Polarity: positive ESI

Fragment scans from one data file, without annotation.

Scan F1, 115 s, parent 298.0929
+++, >30%: 298.093.

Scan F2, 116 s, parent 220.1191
+++, >30%: 220.119. ++, 5-30%: 202.108.

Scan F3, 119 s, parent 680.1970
+++, >30%: 680.197.

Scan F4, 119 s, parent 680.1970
+++, >30%: 154.033. ++, 5-30%: 130.052, 155.035, 156.030, 172.044, 182.028, 257.061, 533.144, 680.198. +, <5%: 74.007, 84.046, 97.028, 99.045, 108.046, 112.023, 112.041, 115.041, 126.041, 126.058, 127.039, 129.001, 129.066, 163.038, 181.058, 185.039, 211.054, 229.071, 230.050, 231.043, 238.053, 239.048, 258.061, 401.098, 419.111, 534.149, 605.169.

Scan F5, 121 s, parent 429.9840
+++, >30%: 73.050, 84.963, 93.069, 98.071, 108.958, 109.041, 111.008, 121.063, 155.048, 173.871, 189.912, 218.868, 300.169, 321.077. ++, 5-30%: 95.052, 104.047, 171.913, 196.083, 267.098, 283.172.

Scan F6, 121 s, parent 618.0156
+++, >30%: 618.016.

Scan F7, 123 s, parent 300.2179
+++, >30%: 300.218.

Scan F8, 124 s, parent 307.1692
+++, >30%: 206.046. ++, 5-30%: 96.962, 130.087, 130.967, 158.962, 160.040, 178.051, 188.035, 206.114, 207.049, 279.094, 300.217, 307.169. +, <5%: 89.940, 97.969, 100.076, 112.956, 113.965, 115.965, 117.935, 118.087, 128.952, 137.989, 141.960, 171.150, 179.055, 189.039, 194.118, 206.208, 208.050, 222.114, 224.129, 235.061, 280.098, 286.202, 301.220.

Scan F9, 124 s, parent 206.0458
+++, >30%: 206.046.

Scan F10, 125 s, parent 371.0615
+++, >30%: 353.051, 371.061.

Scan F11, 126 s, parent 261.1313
+++, >30%: 261.132. ++, 5-30%: 105.069, 115.057, 116.063, 128.061, 133.103, 177.090, 205.087. +, <5%: 86.016, 86.957, 91.058, 100.930, 117.034, 117.069, 118.077, 124.968, 131.051, 131.950, 134.090, 145.066, 153.052, 163.082, 172.002, 172.856, 176.962, 187.076, 187.095, 209.085, 220.082, 240.982.

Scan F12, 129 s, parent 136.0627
+++, >30%: 136.063.

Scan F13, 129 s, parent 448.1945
+++, >30%: 448.194.

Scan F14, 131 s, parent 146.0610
+++, >30%: 146.061.

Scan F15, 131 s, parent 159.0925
+++, >30%: 146.061. ++, 5-30%: 147.064, 159.093.

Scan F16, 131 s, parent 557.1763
+++, >30%: 188.072. ++, 5-30%: 146.061, 163.039, 188.137, 189.074, 205.098. +, <5%: 96.961, 112.956, 113.964, 118.066, 118.087, 130.967, 132.081, 135.044, 144.081, 145.029, 147.064, 158.962, 159.092, 164.043, 170.060, 179.034, 188.226, 190.076, 206.101, 224.128, 279.093, 325.092, 353.086, 408.014, 449.040, 557.177.

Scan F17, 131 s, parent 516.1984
+++, >30%: 188.072. ++, 5-30%: 130.967, 132.045, 146.061, 188.137, 189.074, 205.098, 279.094, 516.198. +, <5%: 89.941, 96.962, 112.957, 113.965, 117.935, 118.066, 118.087, 128.952, 132.081, 133.049, 141.959, 144.081, 147.064, 158.962, 159.092, 163.040, 170.061, 171.150, 188.226, 190.077, 194.119, 206.101, 224.129, 280.098, 334.091, 334.129, 365.020.

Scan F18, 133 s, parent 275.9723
+++, >30%: 96.962, 130.967, 158.962, 163.040, 179.035, 275.972. ++, 5-30%: 89.941, 97.968, 100.076, 112.957, 113.964, 115.966, 117.936, 118.087, 123.045, 128.952, 133.029, 137.989, 141.960, 147.044, 154.967, 161.023, 171.149, 180.038, 188.072, 194.118, 222.114, 224.129, 257.986, 265.035. +, <5%: 72.938, 145.930, 146.081, 151.039, 186.957, 273.978.

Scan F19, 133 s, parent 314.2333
+++, >30%: 314.233.

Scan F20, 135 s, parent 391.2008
+++, >30%: 163.040. ++, 5-30%: 118.087, 121.065, 135.045, 145.029, 164.043, 179.035, 181.051, 224.129, 261.146, 279.095, 294.061, 295.061, 311.041, 312.046, 325.092, 391.201. +, <5%: 96.962, 113.965, 117.035, 130.967, 162.032, 163.101, 187.076, 194.119, 199.146, 205.088, 222.113, 263.141, 265.155, 313.060, 316.224, 318.155, 323.056, 323.111, 360.214.

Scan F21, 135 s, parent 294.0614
+++, >30%: 294.061.

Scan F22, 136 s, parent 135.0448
+++, >30%: 135.045.

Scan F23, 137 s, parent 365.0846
+++, >30%: 163.041. ++, 5-30%: 135.045, 145.030, 163.101, 164.043, 181.050, 325.092, 365.085. +, <5%: 117.034, 118.087, 146.032, 163.153, 163.184, 163.832, 163.893, 165.045, 182.053, 186.056, 224.128, 279.094, 303.051, 307.081, 326.095.

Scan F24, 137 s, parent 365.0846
+++, >30%: 185.043, 365.084. ++, 5-30%: 97.031, 138.057, 187.957, 203.032, 203.071. +, <5%: 81.073, 84.045, 89.041, 99.005, 100.991, 105.072, 107.093, 109.031, 117.033, 120.082, 125.942, 126.056, 135.045, 144.065, 160.036, 160.042, 161.021, 162.045, 163.039, 163.043, 175.072, 185.005, 186.059, 186.077, 201.012, 204.040, 204.169, 227.980, 265.034.

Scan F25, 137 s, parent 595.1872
+++, >30%: 595.187.

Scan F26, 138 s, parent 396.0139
+++, >30%: 163.040. ++, 5-30%: 135.045, 145.029, 163.101, 164.043, 181.051, 206.045, 396.014. +, <5%: 89.940, 96.962, 112.956, 113.964, 117.034, 117.935, 118.087, 127.039, 130.159, 130.967, 141.960, 158.962, 163.184, 165.047, 179.034, 180.042, 182.054, 186.055, 194.118, 207.048, 224.128, 274.988, 279.094, 283.176, 311.040, 365.085, 378.024, 383.134.

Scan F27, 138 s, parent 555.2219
+++, >30%: 163.040, 307.082, 325.093, 465.104. ++, 5-30%: 164.043, 279.094, 303.050, 308.085, 325.179, 326.095, 466.107, 555.222. +, <5%: 96.962, 117.034, 118.086, 127.040, 130.160, 130.967, 135.045, 145.029, 163.101, 165.045, 181.050, 194.118, 224.129, 225.149, 283.175, 304.055, 327.097, 365.086, 422.240, 425.159, 446.178, 450.269, 465.206, 467.109.

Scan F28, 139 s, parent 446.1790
+++, >30%: 163.040, 307.082, 325.093. ++, 5-30%: 164.043, 179.035, 279.094, 303.050, 308.085, 326.096, 446.179. +, <5%: 96.962, 112.957, 113.964, 118.087, 130.159, 130.967, 135.045, 145.029, 158.962, 163.100, 181.050, 194.118, 222.149, 224.128, 225.149, 280.097, 301.035, 304.054, 325.178, 327.097, 341.087, 422.057, 422.238, 425.159, 427.195, 442.170.

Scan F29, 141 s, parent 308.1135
+++, >30%: 308.114.

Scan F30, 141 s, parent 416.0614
+++, >30%: 96.962, 127.040, 130.967, 163.040, 325.092, 375.093, 416.061. ++, 5-30%: 89.941, 97.968, 100.076, 112.956, 113.964, 117.936, 118.087, 128.952, 137.988, 141.960, 158.962, 171.150, 179.035, 194.118, 222.113, 224.129, 225.138, 279.094, 280.098, 308.113, 311.040, 341.087, 344.113, 348.145, 354.285, 376.096, 397.073, 405.105. +, <5%: 115.965.
